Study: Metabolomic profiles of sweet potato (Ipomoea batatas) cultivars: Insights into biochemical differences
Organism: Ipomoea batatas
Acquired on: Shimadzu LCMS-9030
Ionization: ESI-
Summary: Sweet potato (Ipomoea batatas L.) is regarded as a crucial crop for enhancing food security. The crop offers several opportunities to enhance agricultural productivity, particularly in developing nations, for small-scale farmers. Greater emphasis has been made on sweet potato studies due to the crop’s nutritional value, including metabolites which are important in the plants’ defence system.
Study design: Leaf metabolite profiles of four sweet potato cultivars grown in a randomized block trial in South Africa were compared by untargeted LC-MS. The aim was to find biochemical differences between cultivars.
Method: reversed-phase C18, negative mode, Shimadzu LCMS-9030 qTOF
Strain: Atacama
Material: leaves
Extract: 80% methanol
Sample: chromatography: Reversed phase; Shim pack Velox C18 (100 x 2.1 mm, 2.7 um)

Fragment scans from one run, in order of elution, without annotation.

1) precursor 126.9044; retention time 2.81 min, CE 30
126.904 100

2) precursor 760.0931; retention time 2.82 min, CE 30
598.067 100
760.096 99

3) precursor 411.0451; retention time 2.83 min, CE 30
135.044 59
173.047 51
179.034 98
191.056 100
201.017 76
203.034 33
375.066 97

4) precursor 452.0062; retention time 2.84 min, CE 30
179.519 100
234.967 51
275.971 41

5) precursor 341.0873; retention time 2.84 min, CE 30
135.045 100
161.023 19
179.034 47

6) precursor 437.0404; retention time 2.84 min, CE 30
179.034 42
201.016 26
208.909 11
216.987 50
391.043 39
391.067 100

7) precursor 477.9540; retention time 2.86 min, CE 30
125.872 100
285.889 39

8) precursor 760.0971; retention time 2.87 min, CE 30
407.007 70
408.013 36
598.060 100

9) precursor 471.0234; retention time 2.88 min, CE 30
116.928 100

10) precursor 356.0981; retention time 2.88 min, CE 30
193.060 52
194.061 100

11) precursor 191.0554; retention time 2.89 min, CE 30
109.029 100

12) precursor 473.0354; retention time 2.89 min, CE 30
173.044 35
191.055 100
210.606 14
260.969 29

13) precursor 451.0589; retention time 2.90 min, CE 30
173.046 44
191.056 100

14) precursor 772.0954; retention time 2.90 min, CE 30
403.757 24
710.092 100
772.101 27

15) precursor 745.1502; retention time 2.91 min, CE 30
375.070 24
391.043 31
391.064 100
391.138 7

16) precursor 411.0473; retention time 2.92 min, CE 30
134.039 42
135.045 63
161.023 38
173.043 34
179.035 86
191.054 97
201.017 88
375.070 100

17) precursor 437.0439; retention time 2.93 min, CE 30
179.035 93
234.991 91
391.047 93
391.066 100

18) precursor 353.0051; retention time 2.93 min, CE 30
111.044 4
127.039 4
134.037 3
135.044 43
137.024 3
161.024 4
173.045 23
179.035 13
191.056 100

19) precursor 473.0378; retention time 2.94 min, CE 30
117.927 20
191.056 100

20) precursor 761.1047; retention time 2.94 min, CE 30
407.007 100
408.014 20
761.103 30

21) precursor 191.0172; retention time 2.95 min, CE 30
108.021 100

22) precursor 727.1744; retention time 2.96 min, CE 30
173.045 18
191.055 100
353.090 56

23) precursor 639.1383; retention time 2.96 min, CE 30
120.996 100
173.044 35
179.035 30
191.054 60
353.085 47

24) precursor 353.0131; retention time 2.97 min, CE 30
111.045 3
127.039 4
134.036 3
135.045 42
137.024 2
161.024 3
173.045 21
179.035 13
191.056 100

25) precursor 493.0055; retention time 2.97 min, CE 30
116.928 100
191.056 74

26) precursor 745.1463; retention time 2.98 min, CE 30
353.084 13
375.069 35
391.055 100
745.146 13

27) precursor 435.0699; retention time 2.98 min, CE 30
137.984 6
173.043 16
179.033 13
191.056 100

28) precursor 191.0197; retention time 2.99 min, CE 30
109.029 100
127.400 62

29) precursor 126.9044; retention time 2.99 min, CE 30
126.903 100

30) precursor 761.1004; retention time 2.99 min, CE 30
407.006 100
599.063 14
761.094 18

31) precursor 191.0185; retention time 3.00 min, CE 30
173.046 100

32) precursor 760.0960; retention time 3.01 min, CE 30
407.009 100
408.015 60
436.029 15
552.051 24
553.065 27
598.064 84
760.093 50

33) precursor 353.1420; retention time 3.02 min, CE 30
111.045 4
127.039 5
134.037 3
135.044 36
137.024 2
161.024 4
173.045 19
179.035 11
191.056 100

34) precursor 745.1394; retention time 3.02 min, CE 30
173.044 12
375.070 29
391.041 100
391.066 48

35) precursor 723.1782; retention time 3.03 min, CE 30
173.045 18
191.056 22
200.929 4
207.051 100
273.278 2
353.087 23
369.083 9

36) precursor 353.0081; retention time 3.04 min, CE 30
111.044 3
127.039 4
134.037 3
135.045 37
161.024 3
173.045 20
179.034 12
191.056 100

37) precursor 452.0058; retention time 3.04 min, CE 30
191.055 90
363.020 100

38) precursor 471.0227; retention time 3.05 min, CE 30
116.928 100
244.953 7

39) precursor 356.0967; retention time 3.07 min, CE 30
191.056 65
192.060 43
193.059 97
194.065 100
307.855 30

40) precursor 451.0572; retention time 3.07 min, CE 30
173.045 18
179.035 14
191.055 100
260.972 15
288.956 7

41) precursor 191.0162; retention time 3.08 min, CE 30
109.029 100

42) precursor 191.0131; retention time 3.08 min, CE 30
108.022 34
109.029 100
127.039 75
155.039 38

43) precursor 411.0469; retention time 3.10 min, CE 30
135.045 46
161.024 30
173.045 32
179.034 39
191.055 44
192.064 12
201.015 48
280.953 11
375.069 100

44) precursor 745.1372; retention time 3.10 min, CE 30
173.045 9
179.037 11
191.055 13
353.088 23
375.070 17
391.044 100

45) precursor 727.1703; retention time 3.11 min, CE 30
173.043 17
191.055 100
353.087 76

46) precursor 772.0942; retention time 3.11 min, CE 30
402.004 58
710.089 100

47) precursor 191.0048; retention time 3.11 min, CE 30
109.029 100

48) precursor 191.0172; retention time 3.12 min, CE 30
109.030 100
127.039 98

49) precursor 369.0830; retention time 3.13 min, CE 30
207.051 100

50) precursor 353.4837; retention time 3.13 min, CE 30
111.044 3
127.040 7
133.028 2
134.037 3
135.044 39
136.048 3
155.034 3
161.024 4
171.029 2
173.045 19
174.048 2
179.034 12
191.056 100
192.057 7

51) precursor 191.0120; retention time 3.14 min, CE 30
108.022 100

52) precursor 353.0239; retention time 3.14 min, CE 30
111.045 3
127.039 4
134.037 2
135.045 37
137.024 2
161.024 3
173.045 19
179.035 11
191.056 100

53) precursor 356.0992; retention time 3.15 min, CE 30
193.058 100
194.061 82

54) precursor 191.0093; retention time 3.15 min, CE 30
109.030 100

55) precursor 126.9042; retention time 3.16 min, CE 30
126.905 100

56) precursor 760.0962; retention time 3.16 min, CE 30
275.971 13
346.016 18
362.012 21
407.009 77
408.013 50
466.018 11
553.066 36
598.064 100
686.743 6
760.093 75

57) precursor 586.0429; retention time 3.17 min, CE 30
250.965 28
291.967 70
378.003 39
393.978 37
411.988 51
412.994 18
424.010 100
454.005 29
540.036 29

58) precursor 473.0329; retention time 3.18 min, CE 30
179.036 47
191.055 100
446.806 20

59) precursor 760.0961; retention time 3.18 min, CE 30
275.972 8
362.010 18
405.999 19
407.006 100
408.013 59
425.020 13
553.067 19
598.063 72
760.096 67

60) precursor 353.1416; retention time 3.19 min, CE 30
111.045 3
127.039 5
134.037 2
135.045 35
161.024 3
173.045 18
179.034 10
191.056 100

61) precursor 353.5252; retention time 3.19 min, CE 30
111.045 4
127.039 4
133.027 2
134.036 5
135.045 39
136.049 10
161.023 4
173.045 19
174.049 5
179.035 12
180.038 3
191.056 100
192.059 22

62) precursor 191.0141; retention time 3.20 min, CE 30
109.029 100
127.039 94

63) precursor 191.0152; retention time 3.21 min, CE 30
111.043 100

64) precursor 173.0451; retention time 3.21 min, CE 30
143.810 100

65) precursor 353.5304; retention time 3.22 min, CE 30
111.044 2
127.040 6
134.036 2
135.045 32
136.047 9
137.025 3
161.023 3
173.045 17
174.049 5
179.034 9
180.038 3
191.056 100
192.059 20

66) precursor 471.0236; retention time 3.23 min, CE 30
116.928 100
217.970 5

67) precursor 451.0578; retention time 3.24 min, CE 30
135.043 8
173.046 24
179.036 9
191.056 100

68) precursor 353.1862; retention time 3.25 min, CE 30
111.045 3
127.039 4
134.037 2
135.045 35
161.024 3
173.045 19
179.035 11
191.056 100

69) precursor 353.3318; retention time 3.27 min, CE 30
111.045 3
127.039 4
134.037 2
135.045 36
161.024 3
173.045 19
179.034 11
191.056 100

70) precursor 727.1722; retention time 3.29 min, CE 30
173.043 9
179.035 10
191.055 100
353.087 56

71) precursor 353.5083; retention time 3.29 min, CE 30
111.044 4
127.039 5
134.037 4
135.044 34
136.048 11
161.025 3
173.045 18
174.048 3
179.035 12
180.038 3
191.056 100
192.059 20

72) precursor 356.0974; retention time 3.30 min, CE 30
135.042 44
191.054 42
192.059 78
193.061 100
194.063 97
194.216 11

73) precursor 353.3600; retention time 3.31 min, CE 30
111.045 3
127.040 5
134.037 3
135.045 38
137.024 2
161.024 3
173.045 19
179.034 11
191.056 100

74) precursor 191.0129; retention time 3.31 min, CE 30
108.021 94
109.029 100
111.044 26
127.041 42

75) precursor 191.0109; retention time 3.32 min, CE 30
108.022 74
109.030 100
127.040 40

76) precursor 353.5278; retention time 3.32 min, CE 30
109.029 2
111.045 4
127.040 6
134.036 4
135.045 41
136.047 8
137.024 3
161.023 3
173.045 23
174.048 4
179.034 12
180.037 3
191.056 100
192.059 23

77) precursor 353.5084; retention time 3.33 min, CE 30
111.045 4
127.040 5
133.029 2
134.037 3
135.044 43
136.048 11
137.024 2
161.025 3
173.045 18
174.048 5
179.034 12
180.038 4
191.056 100
192.059 27

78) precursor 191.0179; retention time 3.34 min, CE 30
108.022 22
109.029 100
127.040 75

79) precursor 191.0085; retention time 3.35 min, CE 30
108.022 76
109.029 100
111.045 30
127.040 26
173.045 23

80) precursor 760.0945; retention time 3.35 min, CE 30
346.016 8
362.008 12
391.034 10
406.003 18
407.007 100
408.015 54
425.015 13
535.059 8
553.064 35
570.043 7
598.062 89
598.226 8
714.098 13
760.098 73

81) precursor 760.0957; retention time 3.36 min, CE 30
346.014 13
362.005 8
380.001 12
406.000 18
407.007 100
408.014 43
424.005 7
425.020 13
524.043 9
553.066 27
570.053 9
598.064 70
714.092 8
760.098 63

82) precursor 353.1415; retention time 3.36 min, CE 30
111.045 3
127.039 5
134.037 3
135.045 41
137.024 2
161.024 3
173.045 21
179.035 11
191.056 100

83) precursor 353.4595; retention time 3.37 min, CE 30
111.045 4
127.039 5
134.037 3
135.045 43
137.024 2
161.023 4
171.029 2
173.045 19
179.035 13
191.056 100
192.060 3

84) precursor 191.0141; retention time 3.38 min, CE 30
108.021 56
109.029 100
127.040 68

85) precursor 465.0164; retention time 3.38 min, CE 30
110.975 16
173.045 6
179.036 5
191.056 100
192.996 43
193.992 3

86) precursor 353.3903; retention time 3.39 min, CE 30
111.045 4
127.040 5
134.037 3
135.045 42
137.024 3
161.024 3
173.045 19
179.035 11
191.056 100

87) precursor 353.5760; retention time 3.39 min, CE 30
111.045 3
127.039 5
128.043 4
134.036 3
135.044 40
136.048 31
162.028 3
171.030 2
173.045 24
174.049 16
179.035 8
180.038 10
191.056 100
192.059 73

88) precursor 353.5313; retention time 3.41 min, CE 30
111.044 4
127.039 5
134.036 5
135.044 39
136.048 11
137.024 3
155.034 2
161.024 4
173.045 21
174.048 5
179.035 12
180.038 4
191.056 100
192.059 23

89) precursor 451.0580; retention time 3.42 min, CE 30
173.044 27
179.036 9
191.055 100
260.970 10

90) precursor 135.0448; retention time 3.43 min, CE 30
107.049 47
135.045 100

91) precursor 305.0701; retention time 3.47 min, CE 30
225.111 100
